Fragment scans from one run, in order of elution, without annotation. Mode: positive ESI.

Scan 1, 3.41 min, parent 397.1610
s, above 40% of base peak | 380.153, 147.080, 279.173, 378.141, 381.152, 297.185, 145.065, 381.184, 379.172, 382.162, 340.117
m, 10-40% | 352.154, 366.137, 382.118, 370.169, 381.124, 337.161, 379.128

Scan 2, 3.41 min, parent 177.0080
s, above 40% of base peak | 140.051, 162.091, 139.053
m, 10-40% | 134.060, 98.959, 153.068, 96.960, 160.078, 133.055, 147.068, 152.062, 145.066, 139.989, 138.051, 137.986, 150.062, 160.055, 115.047

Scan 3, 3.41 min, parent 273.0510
s, above 40% of base peak | 254.083, 244.101, 242.082
m, 10-40% | 257.098, 255.078, 215.090, 257.131, 256.092, 214.088, 255.105, 230.081, 228.101, 202.087, 227.089, 226.085, 246.096, 245.100, 216.100

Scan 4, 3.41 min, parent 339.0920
s, above 40% of base peak | 215.061, 322.111, 311.132, 322.147, 282.114, 296.126, 297.073, 321.079, 324.119, 323.108
m, 10-40% | 321.121, 266.120, 324.145, 320.095, 324.093, 311.150, 320.130, 298.101

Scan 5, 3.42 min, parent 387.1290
s, above 40% of base peak | 370.166, 371.130, 370.130, 368.152, 369.108, 372.132
m, 10-40% | 328.117, 360.129, 340.155, 345.142, 326.142, 310.113, 343.100, 372.113, 344.169, 342.173, 368.183, 372.156

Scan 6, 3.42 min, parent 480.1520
s, above 40% of base peak | 452.182
m, 10-40% | 453.181, 462.157, 465.194, 463.198, 461.177, 464.169, 462.183, 461.144, 453.201, 422.152, 463.162, 465.148, 464.200, 464.136, 419.158, 464.225, 204.102

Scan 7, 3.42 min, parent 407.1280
s, above 40% of base peak | 392.151, 388.121, 388.159, 364.151, 391.166, 390.136, 389.169, 390.164, 392.107, 365.134, 350.142
m, 10-40% | 390.098, 391.136, 391.112, 270.116, 296.091, 380.145, 362.146

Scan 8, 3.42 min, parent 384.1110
s, above 40% of base peak | 366.132, 368.147, 367.124, 324.127, 368.115, 323.130, 340.163, 370.133
m, 10-40% | 339.161, 367.171, 366.167, 342.132, 365.155, 341.109, 325.121, 326.134, 340.118, 368.188

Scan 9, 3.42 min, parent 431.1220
s, above 40% of base peak | 431.121, 386.231, 416.150
m, 10-40% | 413.150, 412.154, 414.123, 388.175, 414.182, 414.152, 415.133, 370.150, 413.186, 416.094, 372.134, 386.190, 386.164, 412.197, 385.161

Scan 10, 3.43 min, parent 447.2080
s, above 40% of base peak | 429.231, 279.123
m, 10-40% | 432.142, 430.153, 430.232, 429.149, 421.195, 280.129, 428.151, 431.153, 289.193, 430.195, 404.186, 418.157, 403.184, 431.219, 431.172, 402.168

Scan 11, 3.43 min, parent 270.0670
s, above 40% of base peak | 254.079, 242.081, 228.101, 252.097
m, 10-40% | 228.070, 256.065, 227.095, 242.112, 255.108, 255.085, 254.118, 202.086, 226.081, 225.100, 214.087, 252.062, 254.045, 243.108

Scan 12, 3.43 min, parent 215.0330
s, above 40% of base peak | 177.091, 162.067, 145.065, 187.088
m, 10-40% | 176.085, 215.034, 188.069, 186.091, 204.078, 199.066, 175.079, 200.072, 169.074, 188.106, 173.087, 174.094, 201.052
w, below 10% | 201.082

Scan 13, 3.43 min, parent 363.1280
s, above 40% of base peak | 363.128
m, 10-40% | 346.102, 348.120, 347.138
w, below 10% | 348.149, 320.129, 345.134, 336.127, 344.158, 321.116, 319.136, 335.143, 348.087, 229.092, 344.107, 347.089, 338.132, 346.141

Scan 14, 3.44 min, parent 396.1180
s, above 40% of base peak | 378.136, 379.122, 380.140, 381.145, 338.141
m, 10-40% | 352.112, 379.170, 354.143, 366.137, 354.174, 353.138, 377.138, 379.186, 377.161, 352.159, 369.192, 381.105, 245.073

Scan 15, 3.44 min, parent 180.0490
s, above 40% of base peak | 140.050, 162.091, 180.049, 98.961
m, 10-40% | 139.990, 154.064, 100.957, 139.054, 153.072, 147.068, 166.069, 155.069, 141.052, 165.072, 133.053, 178.079, 156.079
w, below 10% | 96.961

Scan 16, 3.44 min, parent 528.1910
s, above 40% of base peak | 177.053, 511.194, 145.030, 163.041, 191.069
m, 10-40% | 510.203, 513.197, 511.156, 512.246, 510.155, 333.094, 283.062, 512.169, 513.168, 509.207, 265.045, 512.197, 178.059

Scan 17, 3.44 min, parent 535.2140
s, above 40% of base peak | 263.177
m, 10-40% | 535.215, 422.266, 518.180, 518.209, 86.095, 517.216, 517.163, 520.215, 264.183, 291.168, 516.205
w, below 10% | 507.223, 423.275, 490.197, 519.169, 520.154, 516.172

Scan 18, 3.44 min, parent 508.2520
s, above 40% of base peak | 492.286, 508.253
m, 10-40% | 493.290, 194.093, 385.236, 491.157, 492.204, 493.212, 490.154
w, below 10% | 490.190, 490.231, 490.270, 489.192, 492.174, 493.181, 491.193, 492.245, 489.221

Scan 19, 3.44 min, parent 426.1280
s, above 40% of base peak | 385.255, 407.163, 411.159, 410.152, 410.201, 409.147, 408.129
m, 10-40% | 409.186, 408.145, 408.166, 407.131, 408.189, 358.204, 382.165, 365.148, 366.126, 407.198, 383.121

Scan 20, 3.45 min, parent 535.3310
s, above 40% of base peak | 263.175
m, 10-40% | 422.264, 291.172, 264.180, 86.096
w, below 10% | 404.253, 376.261, 423.267, 440.308, 518.228, 520.182, 168.139, 96.046, 292.174, 516.199

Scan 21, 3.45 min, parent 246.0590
s, above 40% of base peak | 201.103, 230.071, 204.068, 207.107, 230.117, 203.089, 205.075, 229.100, 189.103, 228.070, 207.069, 232.095, 219.064, 231.076, 206.076, 220.090, 230.099, 203.071

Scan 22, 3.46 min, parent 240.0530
s, above 40% of base peak | 223.087, 199.061, 200.065
m, 10-40% | 213.096, 212.068, 197.080, 222.088, 214.081, 224.069, 225.072, 224.095, 198.089, 215.083, 226.081, 184.077, 213.064, 195.150, 211.096

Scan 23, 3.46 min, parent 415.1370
s, above 40% of base peak | 374.232, 356.222
m, 10-40% | 375.236, 357.227
w, below 10% | 396.153, 398.142, 376.180, 400.146, 397.154, 399.168, 358.229, 399.119, 400.178, 397.121, 396.189, 372.134, 354.138, 358.164

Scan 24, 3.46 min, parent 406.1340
s, above 40% of base peak | 406.132
m, 10-40% | 390.133, 389.145, 388.153, 390.171, 391.163
w, below 10% | 387.143, 392.113, 362.133, 365.164, 388.181, 391.123, 387.184, 389.193, 388.112, 360.151, 389.166, 361.130

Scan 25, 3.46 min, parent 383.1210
s, above 40% of base peak | 366.138, 368.151, 365.152, 364.118, 368.105, 342.108, 367.119
m, 10-40% | 367.163, 310.145, 246.126, 368.125, 364.162, 355.155, 339.133, 341.158, 342.166, 338.140, 324.124

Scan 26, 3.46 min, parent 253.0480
s, above 40% of base peak | 253.047, 241.074, 213.082, 228.102, 224.110, 212.072, 238.088, 225.091, 164.070, 237.091, 214.085
m, 10-40% | 210.093, 197.082, 236.111, 237.058, 211.075, 199.076, 213.064

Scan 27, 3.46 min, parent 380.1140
s, above 40% of base peak | 380.111
m, 10-40% | 362.102, 246.122, 364.152, 364.118, 363.134, 365.154, 338.138, 361.158, 337.114, 336.124, 337.159, 362.128, 363.172, 361.121, 365.107
w, below 10% | 350.142, 362.142

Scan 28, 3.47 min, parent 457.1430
s, above 40% of base peak | 440.182, 441.157, 442.137, 442.167, 438.189, 414.138, 398.152, 440.222, 438.146, 203.079, 440.114, 443.119, 184.133, 441.186, 414.255, 439.140, 442.217, 414.200

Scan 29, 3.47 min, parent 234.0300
s, above 40% of base peak | 195.086
m, 10-40% | 219.075, 193.066, 216.067, 204.081, 190.085, 206.083, 207.100, 192.048, 205.085, 206.065, 218.073, 208.081, 217.067, 194.079, 187.078, 192.065, 218.095

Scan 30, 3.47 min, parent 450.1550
s, above 40% of base peak | 450.158
m, 10-40% | 434.205, 433.138, 432.173
w, below 10% | 433.193, 434.167, 431.147, 431.173, 389.158, 404.140, 432.147, 435.180, 436.173, 392.153, 393.141, 391.138, 434.139, 436.128

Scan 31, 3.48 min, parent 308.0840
s, above 40% of base peak | 291.112, 268.098, 266.112, 282.112, 293.090, 292.098, 266.083, 263.114, 280.101, 294.110
m, 10-40% | 264.104, 207.149, 280.128, 263.092, 290.118, 294.096, 291.077, 248.086

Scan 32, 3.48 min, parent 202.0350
s, above 40% of base peak | 164.062, 174.091
m, 10-40% | 202.033, 186.058, 175.074, 176.073, 160.075, 184.076, 175.091, 173.102, 162.090, 187.067, 135.053, 187.041, 189.070, 160.054, 187.090, 188.079

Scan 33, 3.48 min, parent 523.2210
s, above 40% of base peak | 504.165, 507.195, 506.217, 507.152, 504.212, 505.216, 506.182, 508.168, 480.212, 505.164, 465.137, 508.212, 494.182, 479.204, 506.157, 504.251
m, 10-40% | 383.153, 508.139

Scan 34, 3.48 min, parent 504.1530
s, above 40% of base peak | 504.151, 488.174
m, 10-40% | 486.156, 487.142, 489.154, 487.176, 488.279, 487.199, 486.205, 444.161, 457.173, 485.198, 486.182, 488.236, 459.156, 460.184, 489.192, 488.212

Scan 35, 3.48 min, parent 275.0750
s, above 40% of base peak | 190.086, 201.048, 232.136
m, 10-40% | 256.097, 259.113, 232.099, 259.068, 248.093, 257.126, 258.112, 202.085, 232.125, 248.115, 260.103, 250.090, 229.094, 247.089, 261.121

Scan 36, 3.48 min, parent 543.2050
s, above 40% of base peak | 543.203, 527.192, 528.171, 526.167
m, 10-40% | 526.207, 524.194, 386.230, 414.232, 525.217, 499.193, 525.184, 528.210, 526.249, 512.168, 524.236, 527.249, 527.155, 514.161

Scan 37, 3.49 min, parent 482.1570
s, above 40% of base peak | 464.169, 463.154, 465.172, 463.185, 464.213, 467.179, 466.188, 467.135, 421.170
m, 10-40% | 466.155, 437.180, 455.191, 465.126, 465.199, 463.216, 440.173, 438.179, 440.142

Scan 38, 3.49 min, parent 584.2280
s, above 40% of base peak | 568.197, 566.186, 566.254, 541.215, 568.225, 569.189
m, 10-40% | 569.223, 538.244, 567.169, 565.226, 566.209, 567.189, 539.212, 524.172, 568.261, 537.207, 567.223, 268.083

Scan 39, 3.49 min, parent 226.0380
s, above 40% of base peak | 214.074, 198.091, 201.090, 200.069, 199.085, 186.091, 210.055, 184.077, 199.066, 210.093, 188.074, 197.071, 183.085, 200.111, 183.067
m, 10-40% | 185.109, 184.043, 186.057

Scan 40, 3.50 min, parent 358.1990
s, above 40% of base peak | 340.226, 340.116, 330.243, 342.121
m, 10-40% | 341.148, 341.196, 300.121, 344.112, 343.157, 339.138, 311.136, 344.085, 305.051

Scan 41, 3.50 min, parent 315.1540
s, above 40% of base peak | 297.186
m, 10-40% | 291.171, 296.127, 296.090, 298.113, 298.188, 300.092, 218.082, 272.130, 201.127, 297.114

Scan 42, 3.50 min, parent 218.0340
s, above 40% of base peak | 190.085, 200.071
m, 10-40% | 162.092, 172.076, 201.045, 176.071, 191.088, 145.065, 202.086, 141.010, 192.090, 203.054, 148.076, 218.034

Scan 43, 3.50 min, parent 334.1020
s, above 40% of base peak | 334.104
m, 10-40% | 318.118, 319.123
w, below 10% | 291.124, 316.145, 308.123, 318.144, 319.166, 275.102, 317.123, 277.131, 305.136, 309.130, 307.108, 320.128, 317.093, 315.131, 293.125

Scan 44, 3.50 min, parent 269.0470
s, above 40% of base peak | 160.077, 202.087, 252.102, 254.122, 225.096, 242.118, 254.075, 253.096, 230.079, 229.088, 188.068, 240.106, 211.074, 242.078, 255.086, 226.081, 254.089, 227.068

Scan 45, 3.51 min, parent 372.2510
s, above 40% of base peak | 356.148, 354.134, 358.120, 357.137, 357.181, 353.148
m, 10-40% | 355.137, 357.099, 356.187, 342.132, 227.079, 358.172, 329.140, 343.128, 354.188, 331.140, 344.200, 355.098

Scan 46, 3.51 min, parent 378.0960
s, above 40% of base peak | 362.101, 378.091
m, 10-40% | 362.132, 363.114, 221.126, 320.096, 361.117, 363.168, 361.149, 360.105, 320.128, 360.163, 360.130, 333.120, 362.179, 338.132, 363.135, 296.091

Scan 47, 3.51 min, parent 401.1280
s, above 40% of base peak | 252.102, 250.119, 383.152, 386.143, 382.173, 383.122, 356.161, 384.118, 384.142, 358.178, 385.176, 362.093
m, 10-40% | 382.127, 386.211, 386.173, 357.148, 361.063, 385.157

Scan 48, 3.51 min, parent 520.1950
s, above 40% of base peak | 520.202
m, 10-40% | 502.195, 504.197, 504.163
w, below 10% | 502.152, 504.229, 503.176, 505.197, 475.195, 487.219, 247.179, 503.217, 503.262, 502.221, 478.180, 371.158, 501.170, 477.199

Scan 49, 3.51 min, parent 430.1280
s, above 40% of base peak | 430.124
m, 10-40% | 413.150, 414.139, 412.134, 412.167, 415.127, 388.158, 414.168, 415.157, 414.198, 412.186, 388.124, 384.218, 388.214, 384.168, 387.147, 415.204, 387.183

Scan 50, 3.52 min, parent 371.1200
s, above 40% of base peak | 371.119, 328.299, 354.139
m, 10-40% | 352.158, 328.160, 356.149, 352.126, 294.181, 356.126, 330.134, 354.094, 353.129, 354.206, 355.165, 338.130, 310.140, 329.178, 324.161

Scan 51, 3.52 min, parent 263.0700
s, above 40% of base peak | 263.073
m, 10-40% | 237.097, 248.072, 221.090, 235.080, 220.073, 245.089, 247.087, 234.090, 238.086, 246.084, 244.105, 236.072, 210.095, 248.097, 236.106, 244.060, 247.117

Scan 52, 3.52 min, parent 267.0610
s, above 40% of base peak | 240.101, 251.073, 252.064, 252.104, 188.069, 226.087, 225.090, 249.095, 242.081, 238.083, 241.105, 193.099, 202.085, 250.084, 224.110, 250.098, 224.073, 223.077

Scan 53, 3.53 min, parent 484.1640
s, above 40% of base peak | 466.186, 468.156, 469.193, 468.214, 465.187, 451.165, 469.168, 467.196, 467.134, 456.147, 465.158, 440.217, 466.154, 406.168, 467.156, 469.142, 469.215
m, 10-40% | 440.166

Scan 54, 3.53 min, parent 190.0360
s, above 40% of base peak | 151.054
m, 10-40% | 150.047, 146.058, 162.088, 161.099, 165.065, 147.069, 163.077, 163.060, 162.075, 150.031, 176.047, 152.059, 174.055, 176.063
w, below 10% | 173.066, 150.091, 165.048

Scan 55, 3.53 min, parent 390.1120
s, above 40% of base peak | 374.105, 375.130, 374.143, 358.239, 373.116, 371.143
m, 10-40% | 373.167, 349.112, 374.168, 361.146, 363.187, 256.098, 374.200, 372.142, 375.162, 372.121, 349.155, 372.185

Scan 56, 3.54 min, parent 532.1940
s, above 40% of base peak | 515.180, 516.201, 517.205, 516.164, 514.197, 514.233, 489.181, 517.166
m, 10-40% | 513.249, 514.136, 514.166, 486.196, 488.233, 515.133, 515.230, 490.194, 386.150, 503.181

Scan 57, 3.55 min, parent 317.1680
s, above 40% of base peak | 299.201
m, 10-40% | 149.097, 300.204, 123.080, 206.136, 204.104, 281.188, 147.079
w, below 10% | 271.171, 189.125, 289.150, 177.141, 300.087, 225.083, 302.086, 291.092, 301.108, 299.112

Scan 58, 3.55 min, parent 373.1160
s, above 40% of base peak | 354.206, 354.131, 249.104, 331.178, 358.145, 356.136, 335.183, 355.159, 357.124, 235.083, 347.161, 358.113, 334.183, 345.114, 354.178, 328.296, 221.072, 333.141

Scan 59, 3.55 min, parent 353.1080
s, above 40% of base peak | 325.154, 280.133
m, 10-40% | 326.156, 217.098, 338.138, 336.131, 334.110
w, below 10% | 337.098, 281.139, 308.133, 310.143, 338.103, 324.148, 324.117, 314.208, 337.122, 339.130, 311.145

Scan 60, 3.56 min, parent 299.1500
s, above 40% of base peak | 284.095, 282.109, 282.080, 283.105, 256.135, 272.081, 228.099, 256.095, 284.130, 272.122, 258.109, 255.103, 285.131, 256.073, 281.101, 280.099, 283.079, 242.111

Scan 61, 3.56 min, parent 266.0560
s, above 40% of base peak | 247.112, 249.126, 248.115, 238.086, 193.074, 240.099, 250.082, 209.095
m, 10-40% | 225.130, 223.108, 237.129, 250.101, 178.049, 221.097, 226.087, 222.095, 211.106, 239.122

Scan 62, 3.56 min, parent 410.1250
s, above 40% of base peak | 393.138, 392.155, 394.159, 395.172, 367.126, 394.120
m, 10-40% | 392.121, 365.139, 352.158, 395.119, 370.137, 367.172, 391.126, 339.142, 396.130, 382.126, 392.189, 364.155

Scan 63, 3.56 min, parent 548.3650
s, above 40% of base peak | 276.208, 417.283, 163.122, 533.205, 530.175, 531.213, 530.212, 304.199, 532.200, 532.155, 277.186, 389.289, 531.181, 529.179
m, 10-40% | 516.202, 529.211, 534.191, 509.139

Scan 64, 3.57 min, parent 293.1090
s, above 40% of base peak | 275.144, 213.091, 251.105, 233.096
m, 10-40% | 249.126, 235.111, 260.120, 265.161, 252.105, 237.090, 251.144, 278.132, 277.098, 276.140, 268.099, 265.123, 266.124, 247.114

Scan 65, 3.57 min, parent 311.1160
s, above 40% of base peak | 311.113, 293.153
m, 10-40% | 296.094, 296.131, 275.144, 251.148, 266.117, 295.163, 294.103, 294.119, 294.156, 295.102, 233.096, 270.111, 295.078, 268.141, 292.098, 269.150

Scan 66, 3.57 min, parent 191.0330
s, above 40% of base peak | 151.054, 138.067
m, 10-40% | 152.058, 165.069, 150.048, 189.070
w, below 10% | 176.055, 166.073, 110.070, 150.039, 178.077, 164.065, 163.048, 169.066, 167.085, 168.080, 166.110, 147.095

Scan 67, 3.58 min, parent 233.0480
s, above 40% of base peak | 219.081, 217.102, 207.113, 195.086, 205.098, 216.068, 206.093
m, 10-40% | 214.085, 203.083, 204.095, 177.097, 216.095, 218.066, 217.071, 191.081, 218.083, 215.079, 179.086

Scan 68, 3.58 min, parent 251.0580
s, above 40% of base peak | 233.096, 235.105, 179.084, 223.112
m, 10-40% | 226.086, 209.095, 234.098, 236.089, 224.104, 210.094, 237.078, 226.114, 235.080, 222.100, 238.087, 237.102, 236.071, 225.100

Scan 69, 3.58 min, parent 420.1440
s, above 40% of base peak | 420.144
m, 10-40% | 404.148, 402.136
w, below 10% | 403.175, 403.131, 405.094, 405.131, 348.119, 378.126, 406.123, 401.141, 378.178, 404.190, 362.107, 376.108, 405.180, 402.183, 404.114

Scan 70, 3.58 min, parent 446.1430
s, above 40% of base peak | 430.169, 428.156, 400.246, 431.116, 403.125
m, 10-40% | 429.183, 431.159, 429.145, 401.144, 404.154, 428.216, 219.075, 403.173, 403.149, 430.102, 402.170, 431.200, 401.254

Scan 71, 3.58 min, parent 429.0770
s, above 40% of base peak | 410.165, 413.154, 412.150, 411.129, 386.201, 412.183, 412.128, 413.120
m, 10-40% | 385.160, 413.189, 391.145, 368.103, 390.159, 414.176, 308.199, 384.181, 414.123, 368.150

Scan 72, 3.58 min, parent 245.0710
s, above 40% of base peak | 231.081, 230.081, 228.070
m, 10-40% | 226.036, 228.101, 216.096, 229.068, 227.088, 108.043, 190.082, 229.047, 217.097, 219.114, 219.081, 229.089, 202.118, 230.101, 231.066

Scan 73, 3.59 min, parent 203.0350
s, above 40% of base peak | 164.062, 189.073
m, 10-40% | 190.076, 175.072, 174.094, 203.035, 160.075, 177.071, 186.056, 165.069, 191.083, 157.069
w, below 10% | 175.055, 162.057, 178.086, 186.092, 174.081, 179.079

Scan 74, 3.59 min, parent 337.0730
s, above 40% of base peak | 320.134, 295.104, 296.127, 321.118, 322.102, 319.140, 322.136, 277.090, 319.109, 320.102, 226.116, 308.130, 294.086, 291.107, 284.089, 292.099, 278.099, 280.094

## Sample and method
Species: Lecanicillium psalliotae
Acquired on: Xevo TQ MS
Study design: Pure cultures of the hyperparasitic fungus Lecanicillium psalliotae were grown on different solid substrates (oats, brown rice, white rice, coffee) to compare their metabolite profiles. Runs include blanks and a pooled QC.
Sample: strain: H35; medium: coffee
Project: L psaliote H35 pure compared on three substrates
